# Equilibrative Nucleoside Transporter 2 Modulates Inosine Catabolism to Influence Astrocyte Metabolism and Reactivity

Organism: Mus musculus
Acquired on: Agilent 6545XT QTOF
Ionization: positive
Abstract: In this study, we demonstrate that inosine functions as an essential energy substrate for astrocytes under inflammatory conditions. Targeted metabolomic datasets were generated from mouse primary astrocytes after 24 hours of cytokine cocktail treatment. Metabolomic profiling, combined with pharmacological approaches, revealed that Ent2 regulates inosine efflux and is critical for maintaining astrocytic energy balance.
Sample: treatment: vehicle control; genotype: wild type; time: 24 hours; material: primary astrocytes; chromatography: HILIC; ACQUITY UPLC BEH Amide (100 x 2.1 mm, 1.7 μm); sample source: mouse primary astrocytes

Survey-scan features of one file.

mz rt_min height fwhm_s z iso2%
675.259 0.81 1.6e3 2 - -
654.330 0.81 1.7e4 3 1 3
695.357 0.81 1.1e4 2 1 -
589.325 0.81 3.4e3 2 1 -
659.284 0.81 2.0e3 2 - -
637.303 0.81 1.9e3 3 1 -
543.341 0.82 2.2e3 2 - -
491.358 0.83 2.2e4 2 1 -
371.100 0.83 4.3e3 3 1 22
463.129 0.83 4.1e3 2 1 21
223.063 0.83 3.3e3 3 - -
531.273 0.83 2.7e3 3 1 -
297.082 0.83 2.7e3 3 1 -
437.192 0.83 2.2e3 1 - -
554.173 0.83 2.2e3 3 1 34
548.299 0.83 1.8e3 2 - -
502.315 0.83 1.5e3 2 - -
393.287 0.84 4.9e5 2 1 1
376.260 0.84 2.3e5 2 1 1
434.312 0.84 3.6e4 2 1 -
473.264 0.84 1.4e4 2 1 -
398.241 0.84 1.1e4 2 1 -
415.211 0.85 6.4e4 2 1 2
432.237 0.85 1.9e4 2 1 -
119.086 0.85 6.0e3 3 1 -
368.981 0.85 2.4e3 15 - -
135.081 0.85 2.2e3 2 - -
281.137 0.85 1.6e3 3 - -
370.978 0.86 2.4e3 15 - -
721.925 0.86 2.2e3 11 - -
288.288 0.86 2.0e3 3 1 -
487.961 0.86 1.7e3 12 - -
723.922 0.86 1.6e3 11 - -
273.166 0.93 1.5e3 2 - -
215.125 0.94 2.2e3 8 - -
192.076 0.94 1.9e3 10 - -
138.091 0.96 2.0e3 14 - -
98.975 0.96 5.5e3 5 - -
157.083 0.98 3.7e3 6 - -
261.130 1.00 1.4e3 8 - -
239.148 1.05 2.6e3 10 1 -
217.104 1.05 2.6e3 10 - -
224.128 1.08 5.1e3 13 1 -
181.026 1.08 3.2e3 15 - -
118.086 1.10 2.7e3 15 - -
195.123 1.12 3.5e3 8 - -
312.976 1.12 1.6e3 4 - -
298.096 1.13 4.8e3 4 1 -
136.062 1.13 1.6e3 4 - -
368.982 1.21 1.6e3 8 - -
157.083 1.24 2.3e4 5 1 1
135.016 1.24 6.2e3 7 - -
108.080 1.24 3.4e3 5 - -
137.013 1.24 1.9e3 6 - -
387.101 1.24 1.7e3 5 - -
148.111 1.24 1.7e3 5 - -
122.097 1.25 3.0e5 5 1 -
150.128 1.25 9.1e3 5 - -
164.143 1.25 3.7e3 5 1 -
107.072 1.25 1.6e3 6 - -
136.112 1.25 3.7e4 5 1 -
121.088 1.25 3.6e3 5 - -
162.127 1.25 1.9e3 5 - -
180.175 1.25 1.8e3 6 - -
152.107 1.25 1.7e3 5 - -
74.096 1.25 1.6e3 7 - -
81.070 1.25 1.4e3 7 - -
231.026 1.26 1.4e6 7 1 6
199.984 1.26 5.1e5 8 1 5
192.160 1.26 1.8e5 6 1 1
156.139 1.26 1.2e5 5 1 -
174.004 1.26 6.8e4 7 1 5
253.007 1.26 4.1e4 5 1 5
142.962 1.26 3.6e4 7 1 6
116.016 1.26 2.4e4 8 1 3
174.148 1.26 2.3e4 6 1 4
116.983 1.26 1.2e4 7 1 6
386.155 1.26 3.8e3 5 1 9
114.967 1.26 2.8e3 8 - -
77.038 1.26 1.6e3 6 - -
116.107 1.27 2.8e4 5 1 -
142.122 1.27 2.4e4 4 1 -
58.065 1.27 1.0e4 6 - -
268.981 1.27 2.6e3 4 - -
235.019 1.27 1.4e3 7 - -
98.096 1.28 4.2e3 7 1 -
100.075 1.28 1.6e3 5 - -
138.091 1.29 2.6e4 2 1 -
70.029 1.29 3.1e3 5 - -
101.071 1.29 2.8e3 4 - -
119.086 1.29 2.3e3 3 - -
97.065 1.29 2.1e3 11 - -
131.081 1.29 2.0e3 3 - -
134.082 1.30 1.6e4 2 1 -
111.091 1.30 1.5e4 2 1 -
130.086 1.30 6.7e3 2 - -
84.974 1.30 6.5e3 8 - -
284.331 1.30 6.1e3 1 - -
196.169 1.30 3.4e3 2 - -
244.263 1.30 3.1e3 1 - -
564.357 1.30 2.9e3 2 - -
139.123 1.30 2.7e3 2 - -
371.226 1.30 2.5e3 2 - -
418.245 1.30 1.7e3 1 - -
153.138 1.30 1.7e3 2 - -
608.383 1.30 1.6e3 2 - -
346.035 1.30 2.4e5 2 1 7
314.993 1.30 2.2e5 2 1 7
257.971 1.30 1.1e5 2 1 6
195.123 1.30 9.8e4 2 1 -
239.149 1.30 8.3e4 2 1 -
125.071 1.30 7.6e4 2 1 -
312.977 1.30 6.0e4 2 1 -
368.016 1.30 5.2e4 2 1 7
123.055 1.30 4.3e4 2 1 -
89.060 1.30 3.6e4 2 1 5
283.175 1.30 3.5e4 2 1 -
157.097 1.30 3.0e4 2 1 -
217.104 1.30 2.4e4 2 1 -
344.019 1.30 2.2e4 2 1 -
344.227 1.30 2.0e4 2 1 -
388.254 1.30 2.0e4 2 1 -
367.132 1.30 1.6e4 2 1 -
133.086 1.30 1.6e4 2 - -
404.087 1.30 1.4e4 2 1 7
432.279 1.30 1.3e4 2 1 -
151.096 1.30 1.2e4 2 - -
187.053 1.30 1.0e4 2 - -
300.201 1.30 1.0e4 2 - -
327.200 1.30 1.0e4 2 1 -
202.179 1.30 9.9e3 2 1 -
461.133 1.30 9.6e3 2 1 12
83.060 1.30 8.4e3 2 - -
261.130 1.30 7.5e3 2 - -
476.306 1.30 7.4e3 2 - -
502.292 1.30 7.0e3 2 1 -
227.175 1.30 6.9e3 2 - -
97.076 1.30 6.6e3 2 - -
312.046 1.30 6.4e3 2 - -
80.050 1.30 5.0e3 2 - -
177.112 1.30 4.9e3 2 - -
520.331 1.30 4.8e3 2 - -
59.060 1.30 4.8e3 2 - -
226.928 1.30 4.4e3 2 - -
112.051 1.30 4.3e3 2 - -
283.949 1.30 4.2e3 2 1 -
99.055 1.30 4.1e3 3 - -
393.150 1.30 3.8e3 2 - -
74.060 1.30 3.5e3 2 - -
289.012 1.30 3.5e3 2 - -
400.341 1.30 3.5e3 2 - -
383.989 1.30 3.4e3 2 - -
299.207 1.30 3.3e3 2 - -
143.081 1.30 3.0e3 2 - -
366.000 1.30 2.8e3 2 - -
305.157 1.30 2.7e3 2 - -
336.974 1.30 2.6e3 2 - -
300.278 1.30 2.4e3 2 2 -
140.071 1.30 2.0e3 2 - -
343.294 1.30 1.9e3 2 - -
155.117 1.30 1.8e3 2 - -
115.056 1.30 1.8e3 2 - -
329.008 1.30 1.7e3 2 - -
544.338 1.30 1.5e3 2 - -
172.144 1.30 1.5e3 2 - -
148.043 1.30 1.4e3 2 - -
298.098 1.31 4.0e5 2 1 2
136.062 1.31 7.6e4 2 1 -
173.078 1.31 1.0e4 3 - -
108.044 1.31 5.1e3 2 - -
82.065 1.31 4.4e3 2 - -
402.070 1.31 2.9e3 2 - -
119.035 1.31 2.6e3 2 - -
163.042 1.31 1.8e3 2 - -
82.029 1.31 1.5e3 2 - -
111.055 1.32 3.4e3 6 - -
229.009 1.33 1.4e4 3 1 -
130.159 1.33 2.1e3 5 - -
158.027 1.34 2.0e3 4 - -
200.140 1.36 1.4e3 4 - -
226.180 1.39 1.1e4 3 1 -
266.172 1.39 4.9e3 3 1 -
255.181 1.44 5.5e4 5 1 1
386.084 1.44 4.4e4 4 1 5
224.128 1.44 3.5e3 36 - -
181.109 1.45 3.8e3 6 1 -
404.087 1.46 2.4e3 5 1 13
346.035 1.47 4.2e4 4 1 7
314.992 1.47 3.4e4 5 1 8
368.016 1.47 2.3e4 4 1 7
257.971 1.47 1.0e4 5 1 10
383.989 1.47 3.3e3 5 1 19
167.093 1.48 2.1e5 6 1 -
81.045 1.48 9.6e3 7 - -
283.949 1.48 3.0e3 6 1 13
118.086 1.48 2.4e3 37 - -
139.097 1.49 6.8e3 7 - -
336.974 1.49 1.7e3 6 - -
122.071 1.50 2.8e3 7 - -
103.086 1.50 1.5e3 19 - -
